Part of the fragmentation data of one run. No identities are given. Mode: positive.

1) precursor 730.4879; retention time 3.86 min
strong (>30%): 183.162 74.097
medium (5-30%): 298.891 294.224 221.052 185.159 147.186
weak (<5%): 350.660

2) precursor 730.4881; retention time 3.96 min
strong (>30%): 183.162 74.097
medium (5-30%): 553.495 390.056 221.063 185.159 147.186 68.999
weak (<5%): 97.881

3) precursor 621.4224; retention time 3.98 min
strong (>30%): 183.162 74.097
medium (5-30%): 303.314 216.778 185.159 147.186
weak (<5%): 138.905 85.020

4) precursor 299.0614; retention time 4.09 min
strong (>30%): 299.062
medium (5-30%): 283.031 267.000 217.269 217.243 204.115 134.831
weak (<5%): 75.004

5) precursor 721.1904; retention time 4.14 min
strong (>30%): 388.059
medium (5-30%): 463.402 370.048 342.054 299.048 287.047 231.021 221.999 205.097 188.071 130.065

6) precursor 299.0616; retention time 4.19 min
strong (>30%): 299.062
medium (5-30%): 285.027 283.030 161.003 116.082

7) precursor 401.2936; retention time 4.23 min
strong (>30%): 74.097
medium (5-30%): 303.326 216.787 216.762 183.162
weak (<5%): 263.787 62.051

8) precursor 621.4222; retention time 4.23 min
strong (>30%): 183.162 74.097
medium (5-30%): 440.034 374.247 309.037 303.332 185.159 147.186 70.066
weak (<5%): 139.996 70.031

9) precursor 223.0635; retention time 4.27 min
strong (>30%): 223.066 149.012 131.002
medium (5-30%): 216.906 216.879 209.011 207.033 167.023 166.067 166.048 100.991 91.058 73.047 56.965

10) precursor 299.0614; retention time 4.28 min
strong (>30%): 299.061
medium (5-30%): 285.027 283.031 281.049
weak (<5%): 266.998 170.814

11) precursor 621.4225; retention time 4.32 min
strong (>30%): 183.162 74.097
medium (5-30%): 185.159 147.186
weak (<5%): 523.937 224.271 190.920 189.977 185.176 179.041 93.935 57.903

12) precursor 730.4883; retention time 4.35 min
strong (>30%): 183.162 74.097
medium (5-30%): 303.328 218.025 185.159 147.186
weak (<5%): 658.795 428.977 329.802 307.729 151.058 110.015

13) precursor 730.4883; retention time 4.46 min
strong (>30%): 183.162 74.097
medium (5-30%): 695.300 544.979 306.815 218.160 185.160 147.185

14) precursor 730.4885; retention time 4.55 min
strong (>30%): 183.162 74.097
medium (5-30%): 401.291 185.159 147.185
weak (<5%): 501.914 292.229 225.134 154.989 128.953 66.924

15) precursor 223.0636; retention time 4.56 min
strong (>30%): 223.066 149.012 131.001
medium (5-30%): 218.183 218.159 209.012 207.033 178.804 167.022 126.917 112.991 91.057 73.047 56.965

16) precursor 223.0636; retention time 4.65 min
strong (>30%): 223.066 149.012 131.002
medium (5-30%): 218.165 209.011 207.033 167.055 167.022 112.991 91.058 73.047 65.051 56.965
weak (<5%): 67.072

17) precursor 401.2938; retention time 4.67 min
strong (>30%): 74.097
medium (5-30%): 303.323 216.827 183.162
weak (<5%): 147.185 99.881 88.899 57.070 55.951

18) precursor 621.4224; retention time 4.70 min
strong (>30%): 183.162 74.097
medium (5-30%): 219.229 185.159 147.185
weak (<5%): 398.853 269.284 168.869

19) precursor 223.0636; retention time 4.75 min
strong (>30%): 223.065 149.012 131.002
medium (5-30%): 209.011 207.033 172.028 167.023 112.991 100.991 91.058 73.047 56.965
weak (<5%): 69.977

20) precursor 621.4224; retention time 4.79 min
strong (>30%): 183.162 74.097
medium (5-30%): 303.341 185.159 147.186
weak (<5%): 310.881 202.254 85.993

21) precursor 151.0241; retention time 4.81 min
strong (>30%): 151.024 133.034
medium (5-30%): 125.890 81.103 81.070 67.094

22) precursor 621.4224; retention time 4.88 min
strong (>30%): 183.162 74.097
medium (5-30%): 185.159 147.185
weak (<5%): 325.205 180.007 80.071 58.955 57.070

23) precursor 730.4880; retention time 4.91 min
strong (>30%): 183.162 74.097
medium (5-30%): 624.129 431.346 303.342 191.777 185.160 147.186 86.097 72.081
weak (<5%): 254.148 186.089 90.930 66.034

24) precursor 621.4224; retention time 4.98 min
strong (>30%): 183.162 74.097
medium (5-30%): 303.327 221.070 185.159 147.185
weak (<5%): 478.050 303.265 280.315 227.779 66.991

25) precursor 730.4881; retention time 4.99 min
strong (>30%): 183.162 74.097
medium (5-30%): 217.998 185.159 147.185
weak (<5%): 303.993 292.230 73.876 62.918

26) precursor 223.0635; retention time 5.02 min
strong (>30%): 149.012 131.001
medium (5-30%): 223.064 209.012 207.033 172.028 167.023 162.953 100.991 94.933 91.058 85.956 73.047 56.965

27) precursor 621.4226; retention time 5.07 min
strong (>30%): 183.162 74.097
medium (5-30%): 221.062 185.159 147.185
weak (<5%): 599.861 446.428 431.174 293.318 221.098 221.084 111.009 99.897

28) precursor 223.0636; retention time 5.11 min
strong (>30%): 223.066 167.022 149.012 131.001
medium (5-30%): 209.011 207.033 198.222 172.029 100.991 98.976 91.058 89.040 73.047 56.965

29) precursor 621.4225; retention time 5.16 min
strong (>30%): 183.162 74.097
medium (5-30%): 303.336 216.779 185.159 147.185
weak (<5%): 86.097 51.031

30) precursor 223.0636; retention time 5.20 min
strong (>30%): 149.012 131.002
medium (5-30%): 223.064 217.782 217.757 209.011 207.032 172.028 167.023 100.991 91.058 73.048 56.965

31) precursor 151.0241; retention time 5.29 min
strong (>30%): 151.025 133.035
medium (5-30%): 123.079 98.893 67.055

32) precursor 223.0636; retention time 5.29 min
strong (>30%): 149.012 131.002
medium (5-30%): 223.064 209.013 207.033 192.980 167.023 112.992 100.991 91.058 73.047 56.965
weak (<5%): 113.011 107.098

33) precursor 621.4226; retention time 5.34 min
strong (>30%): 183.162 74.097
medium (5-30%): 303.340 216.770 185.159 147.186
weak (<5%): 535.808 323.931 303.308 203.205 170.922

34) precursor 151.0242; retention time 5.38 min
strong (>30%): 151.024 133.035 103.024
medium (5-30%): 109.065 81.070 67.055 66.050

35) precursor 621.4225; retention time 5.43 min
strong (>30%): 183.162 74.097
medium (5-30%): 185.159 147.186
weak (<5%): 550.277 216.209 163.127

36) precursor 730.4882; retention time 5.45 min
strong (>30%): 183.162 74.097
medium (5-30%): 292.225 221.068 221.047 185.160 147.186 115.914 111.902
weak (<5%): 289.831

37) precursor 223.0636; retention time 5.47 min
strong (>30%): 149.012 131.002
medium (5-30%): 223.065 209.012 207.033 172.028 167.022 119.002 112.991 91.058 73.048 56.966

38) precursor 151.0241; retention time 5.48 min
strong (>30%): 133.035
medium (5-30%): 151.024 109.065

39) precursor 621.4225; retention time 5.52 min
strong (>30%): 183.162 74.097
medium (5-30%): 185.159 147.185
weak (<5%): 261.149 157.908 134.089 109.009 103.011 75.953 61.993

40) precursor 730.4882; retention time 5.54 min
strong (>30%): 183.162 74.097
medium (5-30%): 723.410 221.078 221.055 207.043 185.158 170.822 147.185
weak (<5%): 510.586 292.231 86.089 62.893

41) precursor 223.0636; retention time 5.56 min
strong (>30%): 149.012 131.002
medium (5-30%): 223.063 209.011 207.887 207.033 172.029 167.022 100.991 93.055 92.061 91.058 73.047 56.965

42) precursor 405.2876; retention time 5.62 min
strong (>30%): 74.097
medium (5-30%): 218.172 218.146 185.158 135.069 92.082

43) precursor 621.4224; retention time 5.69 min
strong (>30%): 183.162 74.097
medium (5-30%): 185.159 147.185
weak (<5%): 524.268 335.024 334.979 144.901 71.948

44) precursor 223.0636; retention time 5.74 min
strong (>30%): 167.022 149.012 131.002
medium (5-30%): 223.063 209.011 207.033 181.167 172.028 112.992 100.991 92.947 91.057 73.047 56.965

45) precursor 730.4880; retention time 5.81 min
strong (>30%): 183.162 74.097
medium (5-30%): 185.158 147.185

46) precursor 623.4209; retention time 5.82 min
strong (>30%): 185.158 183.163 74.097
medium (5-30%): 445.803 434.905 361.656 224.271 147.185 126.978

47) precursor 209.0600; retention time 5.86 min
strong (>30%): 209.060 135.023 123.024
medium (5-30%): 203.938 191.051 173.038 161.038 153.033 149.039 133.008 117.013
weak (<5%): 105.013

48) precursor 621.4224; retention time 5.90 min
strong (>30%): 183.162 74.097
medium (5-30%): 185.159 147.185
weak (<5%): 467.008 368.234 320.685 279.025 224.266 191.778 53.053

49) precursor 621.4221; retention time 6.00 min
strong (>30%): 183.162 74.097
medium (5-30%): 185.159 147.186
weak (<5%): 613.935 303.322

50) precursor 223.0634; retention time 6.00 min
strong (>30%): 223.066 149.012 131.002
medium (5-30%): 219.089 209.012 207.034 172.027 167.023 91.058 73.048 72.941 56.966

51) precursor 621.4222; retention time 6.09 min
strong (>30%): 183.162 74.097
medium (5-30%): 185.159 147.186
weak (<5%): 428.133 376.133 352.380 235.107

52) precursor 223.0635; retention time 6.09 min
strong (>30%): 167.022 149.012 131.001
medium (5-30%): 223.066 209.011 207.033 172.027 154.874 118.975 91.058 75.970 73.047 56.966

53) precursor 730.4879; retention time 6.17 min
strong (>30%): 183.162 74.097
medium (5-30%): 303.332 292.225 218.013 185.159 147.185
weak (<5%): 678.971

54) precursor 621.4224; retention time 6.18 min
strong (>30%): 183.162 74.097
medium (5-30%): 185.159 147.185
weak (<5%): 445.328 340.025 288.284 86.097

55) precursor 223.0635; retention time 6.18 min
strong (>30%): 149.012 131.002
medium (5-30%): 223.066 221.056 209.012 207.032 167.022 144.964 100.991 91.058 73.047 56.965
weak (<5%): 94.007

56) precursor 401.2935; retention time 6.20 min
strong (>30%): 74.097
medium (5-30%): 218.201 183.162
weak (<5%): 147.186 108.001 99.135

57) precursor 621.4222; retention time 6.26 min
strong (>30%): 183.162 74.097
medium (5-30%): 303.324 218.033 218.008 185.159 147.185
weak (<5%): 550.357 506.600 466.488 117.107

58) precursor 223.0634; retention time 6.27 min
strong (>30%): 149.012 131.001
medium (5-30%): 223.064 209.011 207.032 197.876 172.028 171.204 167.023 120.145 112.991 91.058 73.048 56.965

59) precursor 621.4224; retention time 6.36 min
strong (>30%): 183.162 74.097
medium (5-30%): 303.324 218.025 185.159 147.185
weak (<5%): 506.357 89.031

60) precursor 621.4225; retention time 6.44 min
strong (>30%): 183.162 74.097
medium (5-30%): 185.159 147.185
weak (<5%): 456.686 350.203 192.950 95.961 52.992

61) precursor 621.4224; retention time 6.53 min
strong (>30%): 183.162 74.097
medium (5-30%): 303.324 185.159 147.186
weak (<5%): 221.108 208.214 167.080 163.087

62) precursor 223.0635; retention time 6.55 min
strong (>30%): 149.012 131.001
medium (5-30%): 223.064 209.012 207.033 172.028 167.022 135.175 91.058 73.047 56.965
weak (<5%): 50.003

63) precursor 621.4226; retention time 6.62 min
strong (>30%): 183.162 74.097
medium (5-30%): 303.318 185.159 147.185
weak (<5%): 70.909 63.978

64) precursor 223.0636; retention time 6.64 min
strong (>30%): 149.012 131.002
medium (5-30%): 223.064 209.012 207.033 172.028 167.023 100.992 91.058 73.048 66.001 56.966

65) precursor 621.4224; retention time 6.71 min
strong (>30%): 183.162 74.097
medium (5-30%): 303.322 216.782 216.757 185.160 147.185
weak (<5%): 433.083 370.079 315.285 227.230 53.984

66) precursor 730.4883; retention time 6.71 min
strong (>30%): 183.162 74.097
medium (5-30%): 218.035 185.160 147.186
weak (<5%): 329.147 292.226 288.969 166.143

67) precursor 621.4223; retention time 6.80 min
strong (>30%): 183.162 74.097
medium (5-30%): 303.334 185.159 147.186
weak (<5%): 596.251 439.005 167.164

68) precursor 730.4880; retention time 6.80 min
strong (>30%): 183.162 74.097
medium (5-30%): 303.324 292.225 218.132 185.159 147.186
weak (<5%): 582.320 403.292 347.197 315.301

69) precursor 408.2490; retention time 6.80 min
strong (>30%): 303.134 257.128 74.097
medium (5-30%): 303.320 285.124 57.071
weak (<5%): 243.113 229.133 223.020 213.946 143.845

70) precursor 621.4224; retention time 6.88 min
strong (>30%): 183.162 74.097
medium (5-30%): 221.998 185.159 147.186
weak (<5%): 477.584 456.558 347.020 222.018 63.967

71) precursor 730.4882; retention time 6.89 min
strong (>30%): 183.162 74.097
medium (5-30%): 677.129 292.228 224.269 185.159 147.186
weak (<5%): 573.416 484.439 388.401 323.159 256.164 220.053 92.919

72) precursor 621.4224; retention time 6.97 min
strong (>30%): 183.162 74.097
medium (5-30%): 185.159 147.185
weak (<5%): 303.327 241.858 187.945 140.033

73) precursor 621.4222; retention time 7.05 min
strong (>30%): 183.162 74.097
medium (5-30%): 216.778 216.752 185.159 147.186
weak (<5%): 366.803 303.344 303.310 264.840 203.255 134.992 67.092

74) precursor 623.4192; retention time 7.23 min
strong (>30%): 216.761 183.162 74.097
medium (5-30%): 303.327 185.159 147.186
weak (<5%): 474.462 181.856 66.092

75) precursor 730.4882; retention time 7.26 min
strong (>30%): 183.162 74.097
medium (5-30%): 303.333 218.042 218.016 185.159 147.185
weak (<5%): 484.998 431.497

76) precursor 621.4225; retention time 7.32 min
strong (>30%): 183.162 74.097
medium (5-30%): 303.333 216.897 216.870 185.159 147.185
weak (<5%): 232.859 113.031

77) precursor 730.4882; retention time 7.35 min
strong (>30%): 183.162 74.097
medium (5-30%): 218.025 185.159 147.185
weak (<5%): 267.116 172.858 152.176 109.984 81.024

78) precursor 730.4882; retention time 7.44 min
strong (>30%): 183.162 74.097
medium (5-30%): 303.338 218.018 185.158 147.185
weak (<5%): 706.696 526.594 158.877 104.940 86.055

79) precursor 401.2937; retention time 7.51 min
strong (>30%): 74.097
medium (5-30%): 218.201 183.162
weak (<5%): 303.339 196.976 150.010 147.185

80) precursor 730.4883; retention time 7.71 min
strong (>30%): 183.162 74.097
medium (5-30%): 185.159 147.186
weak (<5%): 722.828 393.343 315.757 109.035 104.056 89.893

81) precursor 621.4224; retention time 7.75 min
strong (>30%): 183.162 74.097
medium (5-30%): 185.160 147.186
weak (<5%): 419.169 280.885

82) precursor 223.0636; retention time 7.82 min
strong (>30%): 149.012 131.002
medium (5-30%): 223.064 209.011 207.032 167.023 131.011 112.991 93.055 91.058 86.070 81.071 73.047 56.966

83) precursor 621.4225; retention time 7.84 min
strong (>30%): 183.162 74.097
medium (5-30%): 303.319 216.762 185.159 147.186
weak (<5%): 106.115

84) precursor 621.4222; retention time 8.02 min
strong (>30%): 183.162 74.097
medium (5-30%): 221.068 221.047 185.159 147.186
weak (<5%): 481.259 466.781 411.341 302.133 290.112 138.006 97.113

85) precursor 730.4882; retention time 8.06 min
strong (>30%): 183.162 74.097
medium (5-30%): 303.318 185.159 147.185
weak (<5%): 472.735 364.273 303.351 135.030 86.884 74.023

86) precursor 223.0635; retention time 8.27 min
strong (>30%): 149.012 131.002
medium (5-30%): 223.066 209.012 207.033 172.028 171.885 167.023 150.985 91.058 73.048 62.992 57.058 56.965

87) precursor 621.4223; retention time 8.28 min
strong (>30%): 183.162 74.097
medium (5-30%): 303.323 216.765 185.159 147.185
weak (<5%): 93.894

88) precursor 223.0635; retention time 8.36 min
strong (>30%): 149.012 131.002
medium (5-30%): 223.064 209.011 207.032 167.022 112.991 93.054 91.058 73.047 71.002 56.965 53.998

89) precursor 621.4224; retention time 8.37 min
strong (>30%): 183.162 74.097
medium (5-30%): 303.334 216.783 216.757 185.159 147.185
weak (<5%): 205.220

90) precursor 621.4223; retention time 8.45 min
strong (>30%): 183.162 74.097
medium (5-30%): 185.159 147.185
weak (<5%): 374.440 217.918 81.986

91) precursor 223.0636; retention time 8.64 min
strong (>30%): 167.022 149.012 131.002
medium (5-30%): 223.065 220.151 213.004 209.012 207.034 100.991 91.058 79.084 73.047 56.966

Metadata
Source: Synechococcus elongatus
MS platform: Q Exactive HF
Preparation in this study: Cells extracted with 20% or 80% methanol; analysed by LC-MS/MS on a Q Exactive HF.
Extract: 20% methanol
Genotype: wild type
Strain: PCC 7942
Project: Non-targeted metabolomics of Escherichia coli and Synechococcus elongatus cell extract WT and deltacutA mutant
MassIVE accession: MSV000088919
